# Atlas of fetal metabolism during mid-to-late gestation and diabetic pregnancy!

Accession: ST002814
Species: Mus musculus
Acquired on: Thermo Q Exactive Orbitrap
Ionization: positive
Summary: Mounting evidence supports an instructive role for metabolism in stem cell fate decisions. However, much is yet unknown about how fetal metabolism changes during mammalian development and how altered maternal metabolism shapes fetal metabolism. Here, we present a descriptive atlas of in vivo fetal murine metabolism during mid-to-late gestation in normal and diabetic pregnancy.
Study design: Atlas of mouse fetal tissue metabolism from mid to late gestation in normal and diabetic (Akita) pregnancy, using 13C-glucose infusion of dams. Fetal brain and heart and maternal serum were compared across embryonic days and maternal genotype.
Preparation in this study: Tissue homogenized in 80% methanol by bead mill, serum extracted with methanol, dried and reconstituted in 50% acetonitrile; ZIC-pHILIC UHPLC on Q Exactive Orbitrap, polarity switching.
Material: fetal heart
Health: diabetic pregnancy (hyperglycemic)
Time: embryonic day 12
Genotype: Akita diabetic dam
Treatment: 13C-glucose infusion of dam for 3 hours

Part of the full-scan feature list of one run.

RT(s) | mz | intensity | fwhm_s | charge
1357 | 97.992 | 3.9e4 | 179 | -
1357 | 120.972 | 2.7e4 | 164 | -
1357 | 122.006 | 2.6e4 | 164 | -
1357 | 96.958 | 1.7e4 | 164 | -
1357 | 304.936 | 1.1e4 | 141 | -
1357 | 197.008 | 9.7e3 | 151 | -
1357 | 171.992 | 7.5e3 | 24 | -
1357 | 111.081 | 6.6e3 | 216 | -
1357 | 212.985 | 5.0e3 | 31 | -
1360 | 202.921 | 6.4e4 | 164 | -
1360 | 162.929 | 4.6e4 | 164 | -
1360 | 203.955 | 3.6e4 | 164 | -
1360 | 186.944 | 3.4e4 | 164 | -
1360 | 290.033 | 3.2e4 | 158 | -
1360 | 291.068 | 3.1e4 | 154 | -
1360 | 268.892 | 2.3e4 | 164 | -
1360 | 274.056 | 1.9e4 | 161 | -
1360 | 200.932 | 1.5e4 | 116 | -
1360 | 308.885 | 6.7e3 | 27 | -
1360 | 260.911 | 6.3e3 | 148 | -
1363 | 212.086 | 7.2e4 | 226 | -
1363 | 212.128 | 6.6e4 | 95 | -
1363 | 356.005 | 2.1e4 | 164 | -
1363 | 226.936 | 1.7e4 | 161 | -
1363 | 275.090 | 1.6e4 | 154 | -
1366 | 212.084 | 7.1e4 | 229 | -
1366 | 212.105 | 6.6e4 | 44 | -
1366 | 212.058 | 4.3e4 | 57 | -
1366 | 212.081 | 3.0e4 | 92 | -
1366 | 212.111 | 1.5e4 | 64 | -
1366 | 212.067 | 1.3e4 | 122 | -
1366 | 362.022 | 1.1e4 | 33 | -
1366 | 300.201 | 7.7e3 | 376 | -
1370 | 304.247 | 5.3e4 | 23 | -
1370 | 351.936 | 2.6e4 | 157 | -
1370 | 394.351 | 2.1e4 | 20 | -
1370 | 418.892 | 2.0e4 | 26 | -
1370 | 438.377 | 1.9e4 | 20 | -
1370 | 350.325 | 1.8e4 | 20 | -
1370 | 126.052 | 1.8e4 | 23 | -
1370 | 388.210 | 1.3e4 | 16 | -
1370 | 408.367 | 1.2e4 | 13 | -
1370 | 243.137 | 1.2e4 | 37 | -
1370 | 146.117 | 1.1e4 | 74 | -
1370 | 101.060 | 8.1e3 | 284 | -
1373 | 290.268 | 1.3e5 | 20 | 1
1373 | 432.236 | 1.2e5 | 20 | 1
1373 | 447.913 | 9.6e4 | 17 | -
1373 | 430.886 | 8.4e4 | 17 | -
1373 | 449.910 | 7.8e4 | 17 | -
1373 | 415.210 | 7.4e4 | 20 | 1
1373 | 278.210 | 6.6e4 | 17 | -
1373 | 205.085 | 6.4e4 | 20 | -
1373 | 432.884 | 6.2e4 | 17 | -
1373 | 327.007 | 5.5e4 | 23 | -
1373 | 445.916 | 5.5e4 | 17 | -
1373 | 329.004 | 5.4e4 | 23 | -
1373 | 428.890 | 4.6e4 | 17 | -
1373 | 213.094 | 4.5e4 | 43 | -
1373 | 332.278 | 4.3e4 | 17 | -
1373 | 315.252 | 4.2e4 | 17 | -
1373 | 258.242 | 3.8e4 | 17 | -
1373 | 406.221 | 3.6e4 | 23 | -
1373 | 223.096 | 3.5e4 | 23 | -
1373 | 295.237 | 3.1e4 | 17 | -
1373 | 330.216 | 3.1e4 | 23 | -
1373 | 297.959 | 3.1e4 | 175 | -
1373 | 288.252 | 3.1e4 | 20 | -
1373 | 212.015 | 3.0e4 | 30 | -
1373 | 353.265 | 2.9e4 | 17 | -
1373 | 318.299 | 2.9e4 | 20 | -
1373 | 258.205 | 2.8e4 | 20 | -
1373 | 434.880 | 2.5e4 | 13 | -
1373 | 353.206 | 2.4e4 | 26 | -
1373 | 374.902 | 2.2e4 | 167 | -
1373 | 196.080 | 2.2e4 | 215 | -
1373 | 376.341 | 2.2e4 | 13 | -
1373 | 313.189 | 2.1e4 | 20 | -
1373 | 212.108 | 2.1e4 | 37 | -
1373 | 316.283 | 2.0e4 | 20 | -
1373 | 286.273 | 2.0e4 | 17 | -
1373 | 306.299 | 2.0e4 | 17 | -
1373 | 249.184 | 1.9e4 | 20 | -
1373 | 227.200 | 1.8e4 | 23 | -
1373 | 299.257 | 1.8e4 | 23 | -
1373 | 346.980 | 1.8e4 | 26 | -
1373 | 262.237 | 1.8e4 | 20 | -
1373 | 340.040 | 1.8e4 | 30 | -
1373 | 161.096 | 1.7e4 | 26 | -
1373 | 310.200 | 1.7e4 | 20 | -
1373 | 246.195 | 1.7e4 | 16 | -
1373 | 177.127 | 1.7e4 | 20 | -
1373 | 328.201 | 1.6e4 | 20 | -
1373 | 375.936 | 1.6e4 | 33 | -
1373 | 257.221 | 1.6e4 | 16 | -
1373 | 201.185 | 1.5e4 | 13 | -
1373 | 348.309 | 1.5e4 | 13 | -
1373 | 293.221 | 1.5e4 | 20 | -
1373 | 240.195 | 1.5e4 | 17 | -
1373 | 242.211 | 1.4e4 | 17 | -
1373 | 450.009 | 1.4e4 | 30 | -
1373 | 188.164 | 1.4e4 | 23 | -
1373 | 287.221 | 1.4e4 | 23 | -
1373 | 286.200 | 1.4e4 | 30 | -
1373 | 255.231 | 1.3e4 | 33 | -
1373 | 378.899 | 1.2e4 | 37 | -
1373 | 251.127 | 1.2e4 | 33 | -
1373 | 283.262 | 1.2e4 | 13 | -
1373 | 284.196 | 1.1e4 | 33 | -
1373 | 204.159 | 1.1e4 | 33 | -
1373 | 113.096 | 1.1e4 | 253 | -
1373 | 253.190 | 1.1e4 | 17 | -
1373 | 239.127 | 1.1e4 | 17 | -
1373 | 364.341 | 1.1e4 | 13 | -
1373 | 223.168 | 1.0e4 | 23 | -
1373 | 135.117 | 1.0e4 | 20 | -
1373 | 344.033 | 1.0e4 | 16 | -
1373 | 331.200 | 1.0e4 | 17 | -
1373 | 135.080 | 8.7e3 | 268 | -
1376 | 238.179 | 1.2e5 | 20 | 1
1376 | 383.216 | 1.0e5 | 26 | 1
1376 | 117.070 | 9.6e4 | 23 | 1
1376 | 250.179 | 9.0e4 | 20 | 1
1376 | 228.231 | 8.5e4 | 17 | -
1376 | 158.154 | 8.2e4 | 20 | -
1376 | 330.169 | 5.9e4 | 20 | -
1376 | 236.073 | 5.6e4 | 30 | -
1376 | 212.062 | 5.2e4 | 20 | -
1376 | 272.257 | 5.1e4 | 20 | -
1376 | 405.198 | 4.7e4 | 23 | -
1376 | 200.164 | 4.3e4 | 23 | -
1376 | 451.907 | 3.8e4 | 13 | -
1376 | 300.289 | 3.6e4 | 17 | -
1376 | 381.296 | 3.4e4 | 17 | -
1376 | 186.185 | 3.3e4 | 20 | -
1376 | 214.179 | 3.2e4 | 23 | -
1376 | 244.226 | 3.1e4 | 17 | -
1376 | 355.367 | 2.9e4 | 13 | -
1376 | 256.226 | 2.8e4 | 17 | -
1376 | 423.248 | 2.7e4 | 23 | -
1376 | 212.136 | 2.6e4 | 20 | -
1376 | 370.232 | 2.6e4 | 23 | -
1376 | 211.169 | 2.6e4 | 23 | -
1376 | 212.053 | 2.6e4 | 30 | -
1376 | 680.478 | 2.5e4 | 20 | 1
1376 | 231.116 | 2.5e4 | 125 | -
1376 | 336.325 | 2.4e4 | 17 | -
1376 | 198.185 | 2.3e4 | 17 | -
1376 | 297.159 | 2.3e4 | 23 | -
1376 | 216.195 | 2.2e4 | 23 | -
1376 | 296.050 | 2.1e4 | 188 | -
1376 | 267.205 | 2.0e4 | 17 | -
1376 | 222.148 | 1.9e4 | 20 | -
1376 | 251.175 | 1.9e4 | 17 | -
1376 | 219.098 | 1.8e4 | 17 | -
1376 | 240.170 | 1.8e4 | 26 | -
1376 | 193.158 | 1.8e4 | 17 | -
1376 | 310.309 | 1.7e4 | 13 | -
1376 | 232.190 | 1.7e4 | 23 | -
1376 | 335.156 | 1.7e4 | 33 | -
1376 | 261.159 | 1.7e4 | 23 | -
1376 | 144.138 | 1.6e4 | 30 | -
1376 | 226.179 | 1.6e4 | 26 | -
1376 | 163.075 | 1.6e4 | 26 | -
1376 | 331.001 | 1.6e4 | 23 | -
1376 | 545.997 | 1.6e4 | 26 | -
1376 | 174.148 | 1.6e4 | 30 | -
1376 | 616.175 | 1.5e4 | 30 | -
1376 | 162.112 | 1.5e4 | 26 | -
1376 | 166.086 | 1.5e4 | 30 | -
1376 | 230.210 | 1.4e4 | 13 | -
1376 | 208.169 | 1.4e4 | 13 | -
1376 | 91.054 | 1.3e4 | 20 | -
1376 | 270.278 | 1.3e4 | 13 | -
1376 | 298.273 | 1.3e4 | 20 | -
1376 | 182.117 | 1.3e4 | 27 | -
1376 | 194.153 | 1.2e4 | 23 | -
1376 | 241.216 | 1.2e4 | 13 | -
1376 | 149.059 | 1.1e4 | 85 | -
1376 | 221.017 | 9.7e3 | 192 | -
1376 | 370.981 | 9.6e3 | 27 | -
1376 | 283.224 | 9.4e3 | 13 | -
1376 | 452.393 | 9.2e3 | 16 | -
1376 | 366.209 | 9.2e3 | 16 | -
1376 | 155.143 | 9.1e3 | 105 | -
1376 | 467.145 | 8.6e3 | 27 | -
1376 | 229.216 | 8.4e3 | 13 | -
1376 | 421.172 | 8.2e3 | 16 | -
1376 | 209.153 | 8.0e3 | 17 | -
1376 | 188.091 | 7.9e3 | 23 | -
1380 | 249.195 | 1.2e5 | 17 | 1
1380 | 256.263 | 1.2e5 | 17 | 1
1380 | 181.133 | 6.0e4 | 20 | -
1380 | 200.200 | 4.9e4 | 17 | -
1380 | 220.169 | 4.3e4 | 17 | -
1380 | 172.169 | 4.0e4 | 20 | -
1380 | 210.185 | 3.5e4 | 20 | -
1380 | 188.957 | 3.4e4 | 23 | -
1380 | 190.957 | 3.0e4 | 27 | -
1380 | 242.247 | 2.5e4 | 13 | -
